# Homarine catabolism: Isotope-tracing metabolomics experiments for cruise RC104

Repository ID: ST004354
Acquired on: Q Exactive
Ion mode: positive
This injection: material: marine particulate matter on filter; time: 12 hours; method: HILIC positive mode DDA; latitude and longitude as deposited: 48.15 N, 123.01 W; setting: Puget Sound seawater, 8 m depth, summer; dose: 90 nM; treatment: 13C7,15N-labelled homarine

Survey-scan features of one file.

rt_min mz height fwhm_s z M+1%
23.81 170.0270 1.7e4 47 - -
23.81 142.9481 1.4e4 17 - -
23.83 164.9205 4.7e4 7 - -
23.83 163.0327 3.3e4 22 - -
23.83 210.0583 3.1e4 41 - -
23.83 808.7947 2.2e4 11 - -
23.83 797.8032 1.8e4 9 - -
23.83 214.0317 1.1e4 24 - -
23.83 73.0785 8.0e3 16 - -
23.85 124.0040 3.8e4 23 - -
23.85 179.0103 3.7e4 26 - -
23.85 245.0953 3.5e4 50 - -
23.85 304.2479 2.3e4 20 - -
23.85 102.0553 1.9e4 22 - -
23.85 135.1016 1.6e4 122 - -
23.85 118.0057 1.4e4 16 - -
23.87 290.8839 1.3e4 12 - -
23.89 117.0661 1.8e4 17 - -
23.89 114.9681 1.7e4 19 - -
23.89 820.8209 1.6e4 6 - -
23.90 156.1496 4.6e4 58 - -
23.90 142.0055 3.9e4 21 - -
23.90 250.9330 3.2e4 9 - -
23.90 80.0501 2.7e4 7 - -
23.90 164.9300 2.0e4 8 - -
23.90 253.9234 1.3e4 9 - -
23.90 81.5211 1.2e4 8 - -
23.92 188.9415 6.7e4 29 - -
23.92 128.9789 5.8e4 19 - -
23.92 228.9511 3.3e4 13 - -
23.92 103.0506 2.2e4 34 - -
23.92 89.0796 2.0e4 102 - -
23.94 180.9396 6.0e4 18 - -
23.94 122.9699 4.8e4 21 - -
23.94 184.9199 3.3e4 10 - -
23.94 116.1266 3.3e4 639 - -
23.94 215.1454 3.0e4 13 - -
23.94 161.9988 3.0e4 15 - -
23.94 180.9896 2.7e4 10 - -
23.94 184.9613 2.3e4 12 - -
